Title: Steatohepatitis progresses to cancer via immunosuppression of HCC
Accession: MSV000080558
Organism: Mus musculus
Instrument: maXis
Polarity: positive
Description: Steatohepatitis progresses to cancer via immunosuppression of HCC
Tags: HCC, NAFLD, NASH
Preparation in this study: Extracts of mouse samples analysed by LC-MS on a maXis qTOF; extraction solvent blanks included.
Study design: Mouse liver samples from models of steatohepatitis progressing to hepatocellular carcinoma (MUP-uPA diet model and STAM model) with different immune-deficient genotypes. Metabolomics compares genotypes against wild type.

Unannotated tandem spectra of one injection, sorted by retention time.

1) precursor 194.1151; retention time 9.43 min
194.1144|999
130.9996|139
135.0424|116
149.0124|116
137.1072|87
169.9605|84
92.8673|75
177.0725|67
135.9678|55
154.9650|49
170.9362|38

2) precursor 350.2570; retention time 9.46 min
350.2586|999
223.0493|599
123.1129|487
131.0001|434
277.1806|400
121.1039|365
348.2554|356
121.0340|304
295.1853|304
106.0677|287
112.0262|287
83.0833|278
280.1805|278
149.0074|269
220.8930|252
229.1396|252
313.1465|252
331.1834|243
331.2145|235
239.2371|226
258.8531|209
306.2787|209
312.0557|209
193.1530|200
273.8824|200
304.3009|200
324.1447|200
307.3131|191

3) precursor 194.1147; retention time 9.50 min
194.1137|999
135.0434|434
149.0064|102
154.9630|81
169.9685|81
120.0772|78
127.1084|74
176.0568|71
177.0311|68
134.9739|40
122.0733|34

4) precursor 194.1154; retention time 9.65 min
194.1143|999
152.1143|137
135.0380|130
154.9707|111
119.0190|104
153.0963|97
175.1218|78
178.9899|78
150.0499|71
164.9994|71

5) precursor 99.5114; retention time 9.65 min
97.0086|999
88.0064|479
90.9453|203

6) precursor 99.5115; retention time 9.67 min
97.0108|999
87.0015|784
96.0070|440
88.0051|333
78.9985|301

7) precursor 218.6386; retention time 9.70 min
131.0003|999
207.1314|952
149.0103|699
217.1026|328
185.0332|234
198.8343|156
198.1286|148
216.1238|137
79.0511|125
130.9786|125
195.0149|121
216.9798|117
206.1069|113
167.0217|105
97.0999|90
100.9864|90
168.0280|86
175.9891|86
135.1165|82
191.9907|78
121.0988|70
200.9734|70
214.9890|70

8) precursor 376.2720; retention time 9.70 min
376.2712|999
339.2176|204
112.0278|187
223.0466|122
244.1481|95
131.0010|94
339.2897|73
265.2515|70
357.2315|65
321.2115|63
149.0084|47
95.0836|43
155.0068|35
340.2237|35
121.0299|30
83.0844|25
368.6622|25
149.1291|20
357.3011|20
341.2089|20
136.0469|18
283.2712|17
113.0955|17
245.0985|17
374.6765|17
358.2332|17
169.0136|16
111.1140|15

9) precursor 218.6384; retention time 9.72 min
149.0101|999
207.1304|898
131.0015|388
217.1010|263
167.0209|250
198.1339|196
125.1324|118
148.9317|111
165.1171|101
157.0097|98
137.1312|91
135.0885|88
149.1280|88
111.1139|84
133.0088|81
81.0661|74
135.1142|74
117.9586|67
121.0902|67
122.1021|64
161.0541|54
169.9476|54
168.0065|51

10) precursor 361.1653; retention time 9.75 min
361.1667|999
169.0143|347
359.1633|296
157.0139|259
229.0335|233
241.0320|183
215.0154|180
104.0823|173
223.0249|170
227.0387|164
179.0266|161
167.0001|158
185.0078|154
249.0384|151
263.0652|145
207.0671|132
211.0232|132
225.0206|126
191.0195|120
154.9941|117
178.9985|117
196.9747|113
174.9857|110
235.0260|107
187.0020|104
333.1445|104
181.0248|101
219.0036|101

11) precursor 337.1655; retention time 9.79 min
337.1613|999
198.9963|429
199.0244|273
335.1599|271
292.2628|263
225.0355|220
157.0137|210
167.0320|197
142.9950|171
189.0001|171
190.9974|171
182.9949|166
168.9652|146
174.9899|146
203.0204|146
140.9812|135
148.9899|130
187.0044|115
171.0309|112
226.0442|112
241.0488|112
156.9639|107
183.0275|107
172.0262|95
239.0550|95
163.9891|92
228.0458|92
152.9945|89

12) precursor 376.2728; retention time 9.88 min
339.2212|999
340.2123|552
167.0186|492
342.1247|492
155.0049|447
158.9873|432
248.1321|432
173.0213|403
93.0697|388
189.0670|388
271.0909|388
374.2904|388
149.0078|373
335.1932|373
138.0914|358
337.1641|358
131.0003|343
154.9904|343
239.9554|343
121.0626|328
176.9874|328
181.1048|328
188.0849|328
284.8314|328
135.0453|298
233.0989|298
357.2289|298
137.0573|283

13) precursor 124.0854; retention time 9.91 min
124.0848|999
122.0235|42
119.9585|37
105.9570|23

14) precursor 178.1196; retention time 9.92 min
178.1213|999
137.9177|165
171.9429|138
119.0492|132
131.0001|87
167.0313|81
152.1096|78
133.0360|75
91.0476|63
155.9165|51
175.9597|39

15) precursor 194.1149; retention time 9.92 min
194.1135|999
135.0421|242
136.0437|84
154.9591|84
80.9487|78
190.9820|61
172.9739|45

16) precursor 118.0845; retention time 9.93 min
118.0840|999
99.0424|62
93.9561|39

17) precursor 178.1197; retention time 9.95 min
178.1193|999
135.9225|149
148.0359|126
135.9431|100
110.0940|93
137.9839|83
136.0986|80
118.9373|76
119.0494|76
155.9698|46

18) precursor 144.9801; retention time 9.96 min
144.9795|999
121.9624|362
131.9594|212
100.1125|146
118.9829|104

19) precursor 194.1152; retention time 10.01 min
194.1163|999
135.0443|177
159.0273|152
150.9874|123
165.1154|94
107.0446|83

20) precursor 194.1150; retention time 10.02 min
194.1157|999
135.0430|442
170.9607|124
176.0950|114
154.9658|83
152.9341|76
177.1165|73
140.9946|62
143.9768|59

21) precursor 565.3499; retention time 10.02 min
145.0833|999
281.0783|125
547.3318|110
193.0261|52
155.0060|50
146.0871|48
562.3309|41

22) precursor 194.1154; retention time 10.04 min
194.1150|999
135.0436|253
155.9711|88
152.9302|73
172.9753|73

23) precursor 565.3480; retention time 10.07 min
145.0838|999
547.3376|158
281.0768|143
146.0889|79
155.0084|78

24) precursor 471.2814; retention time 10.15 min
471.2809|999
188.0628|81
339.2867|81
469.3272|81
280.2899|70
278.0993|64
336.1521|64
147.1112|60
154.0926|58
309.2062|53
469.2465|53
469.4353|53
173.1139|51
468.4320|49
146.1029|47
135.0012|45
155.9949|45
195.9350|45
322.1888|45
196.0692|43
425.3590|43
342.2076|41
405.1875|41
127.0158|40
303.2339|40
304.9907|40
307.1125|40
308.9462|40

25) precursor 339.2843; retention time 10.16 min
339.2841|999
337.2671|218
245.1211|138
325.1678|138
242.0558|130
275.1435|122
158.9965|107
215.8330|96
97.9828|92
256.1080|92
301.0971|92
221.0527|88
274.8210|88
291.1540|88
189.0036|84
217.0118|80
275.8728|77
186.0778|73
337.1059|73
293.0701|69
223.1075|61
295.2321|54
337.1514|54
162.9975|50

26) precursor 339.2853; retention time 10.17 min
339.2822|999
337.2749|326
297.2056|110
213.1145|101
115.9519|95
242.8461|90
272.8593|81
292.8875|81
139.1111|78
230.1399|75
275.1983|75
323.0571|75
325.2767|75
121.0953|69
257.0539|69
201.0439|66
223.7522|61
297.9230|58
291.0101|49
266.9526|43
275.9804|40

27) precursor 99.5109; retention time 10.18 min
97.0092|999
88.0036|527
96.0086|278
89.9526|240
89.0018|204
88.0238|120

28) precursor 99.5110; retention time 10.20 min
88.0034|999
97.0053|508
98.0064|319
90.9464|207
97.0799|138

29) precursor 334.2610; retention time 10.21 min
334.2580|999
204.1345|292
195.1314|217
286.2102|174
186.1253|136
80.9505|121
240.2664|121
266.8930|121
185.1139|109
253.1459|105
125.1000|102
176.1216|102
300.9564|90
332.7323|90
121.1044|87
187.1262|87
241.2571|84
318.1314|84
135.0010|81
136.1188|81
332.1848|81
332.2209|81
314.2451|78
85.0968|74
286.9771|74
227.1084|68
267.1464|68
134.0845|62

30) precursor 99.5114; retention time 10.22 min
97.0081|999
78.9983|337
88.0025|287

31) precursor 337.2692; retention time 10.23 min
337.2672|999
269.0968|99
310.8390|99
326.2699|94
154.9960|74
315.1435|74
315.6685|74
231.8776|71
303.6990|71
292.1939|65
331.2094|65
292.8784|54
173.1186|51
208.9748|51
220.8897|51
304.2018|51
335.2575|51
315.8748|40

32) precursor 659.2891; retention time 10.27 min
659.2923|999
657.4779|330
639.3110|207
337.2486|185
428.2513|185
348.9706|176
216.0599|167
656.4648|145
173.0222|141
255.9422|132
426.2424|132
655.8286|132
391.1764|128
181.1019|123
333.2072|123
538.2642|123
587.2044|123
165.0835|119
286.9373|114
519.1434|114
655.6210|114
143.9988|110
369.3210|110
481.8940|110
619.4544|110
201.1571|106
357.2649|106
657.4112|106

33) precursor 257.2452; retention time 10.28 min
257.2440|999
239.1489|167
117.0875|124
85.0635|87
89.0590|84
215.2005|84
153.1221|68
187.1620|68
243.8994|62
195.7699|56
229.0576|53
181.1550|46
235.8548|34

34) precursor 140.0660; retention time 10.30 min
140.0654|999
108.9602|115
112.9523|115
116.9713|73
114.0841|66

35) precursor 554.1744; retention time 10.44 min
371.0972|999
223.0617|676
225.0391|323
355.0653|257
372.0993|228
299.0605|215
266.9973|205
285.0064|199
281.0514|131
373.0967|122
297.0807|104
300.0569|98
207.0292|88
227.0321|87
356.0649|77
224.0593|75
357.0650|73
209.0121|63
411.3681|57
145.0432|56
191.0017|53
374.0937|52
313.2606|50
412.3602|50

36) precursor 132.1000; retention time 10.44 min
86.0965|999
132.0981|586
111.0230|177
115.9656|99
88.0047|80
111.9524|78
91.0066|69
112.0148|64
101.0217|57
125.9502|53
87.1038|51
109.0188|44

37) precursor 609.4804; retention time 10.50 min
327.2242|999
328.2294|121
607.2938|103

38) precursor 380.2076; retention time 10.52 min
189.0031|999
357.1927|980
339.1773|918
185.0116|422
130.9955|296
198.9972|274
199.0279|270
190.9978|259
170.9937|240
358.1990|240
140.9807|226
150.9786|218
174.9883|211
203.0148|192
176.9838|185
200.0281|174
165.0189|166
378.2080|163
355.1883|155
142.9757|148
341.1786|148
142.9990|144
213.0153|144
225.0321|141
159.0005|133
378.3224|130
166.9945|126
359.1931|126

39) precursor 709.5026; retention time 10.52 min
709.5012|999
707.4766|173
365.2978|150
383.2404|129
426.3362|61
339.2396|51
706.4204|51
355.2596|45
384.2448|43
120.0841|39
328.1840|38
315.1943|37
396.2191|34
93.0723|33
293.2090|33
347.1536|33
632.0711|33
316.1839|32
707.1376|32
240.0311|31
548.3359|31
379.2381|30
299.1379|29
373.2504|29
101.0708|28
122.0333|28
149.1297|27
284.9021|27

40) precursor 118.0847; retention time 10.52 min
118.0836|999
76.9314|40

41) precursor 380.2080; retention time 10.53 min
357.1895|999
339.1770|408
185.0079|261
359.1899|186
199.0251|147
360.2001|136
140.9790|128
241.0685|128
167.0349|119
378.2030|119
341.1909|117
335.1569|108
377.7552|108
170.9930|100
197.0559|94
340.2178|94
196.0789|92
201.0082|92
142.9983|89
95.0824|86
174.9717|86
235.0946|86
149.0064|83
150.9645|78
195.0671|78
213.1373|78
244.0578|78
166.9911|75

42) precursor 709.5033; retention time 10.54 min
709.4965|999
383.2338|184
707.4739|176
384.2502|132
706.4775|128
279.2282|80
706.5495|78
551.3500|74
147.1137|63
364.2885|63
365.2249|63
379.2432|63
133.1003|61
263.2341|61
707.3279|61
327.1761|59
335.1417|59
364.2447|59
706.8565|59
162.0745|57
351.2545|57
524.2473|57
138.1395|56
205.0152|54
313.2727|54
666.5076|54
381.2957|52
217.1998|50

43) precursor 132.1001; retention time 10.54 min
132.0991|999
86.0959|450
111.0209|64
89.0113|42
79.9962|37
116.9675|37
109.0178|36
115.9555|34
110.0210|33

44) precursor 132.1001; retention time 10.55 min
132.1005|999
86.0963|618
112.0169|78
85.9444|73
91.0076|68
97.0108|68
110.0180|57
111.0193|57
121.9625|54
87.0978|52
109.0152|42
108.8509|40

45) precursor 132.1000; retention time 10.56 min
132.0999|999
86.0958|538
111.0180|203
88.0042|114
120.0186|106
115.9552|61
127.0297|55
88.9974|51
90.9976|49
123.9619|47
121.9693|38

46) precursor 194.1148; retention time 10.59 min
194.1156|999
135.0433|93
109.0749|62
144.9584|54
166.0855|52
135.0084|41

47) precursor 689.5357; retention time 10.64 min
355.2620|999
357.2778|837
281.2445|831
297.2381|601
373.2717|464
299.2565|423
315.2538|398
313.2342|372
279.2291|294
337.2512|272
391.2866|266
356.2725|264
161.1319|255
358.2830|249
339.2682|190
277.2156|165
147.1144|153
298.2423|153
135.1137|145
123.1186|141
671.5100|139
300.2629|131
295.2407|123
163.1082|121
263.2348|118
282.2503|116
121.0996|114
280.2318|114

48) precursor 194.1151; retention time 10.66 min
194.1146|999
135.0419|215
190.9807|58

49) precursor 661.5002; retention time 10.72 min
661.4983|999
337.2340|167
355.2570|148
627.4943|143
347.2506|83
356.2568|76
225.1580|71
628.5174|71
284.3017|67
520.4813|65
273.1893|60
338.2362|60
241.1854|55
128.9541|53
429.6591|53
658.4276|53
545.3551|49
426.7833|48
285.9730|47
353.2459|47
521.5028|47
309.1660|44
658.4131|44
430.2257|43
659.8829|41
87.0494|40
146.0689|40
202.1298|40

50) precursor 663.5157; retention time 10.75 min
355.2644|999
661.4931|799
627.4984|602
337.2337|492
628.5167|366
356.2659|342
520.4623|326
389.2598|244
81.0735|240
347.2537|212
660.4807|212
353.2433|201
241.1871|197
133.0978|193
159.1177|193
245.1598|150
195.0698|142
625.7938|142
187.1398|138
355.1772|134
320.1960|130
142.0715|126
273.2337|126
504.3726|126
573.2811|122
137.0957|114
154.1382|110
209.1288|110

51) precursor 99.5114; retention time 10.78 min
97.0078|999
89.0022|405
78.9978|172
91.0047|159
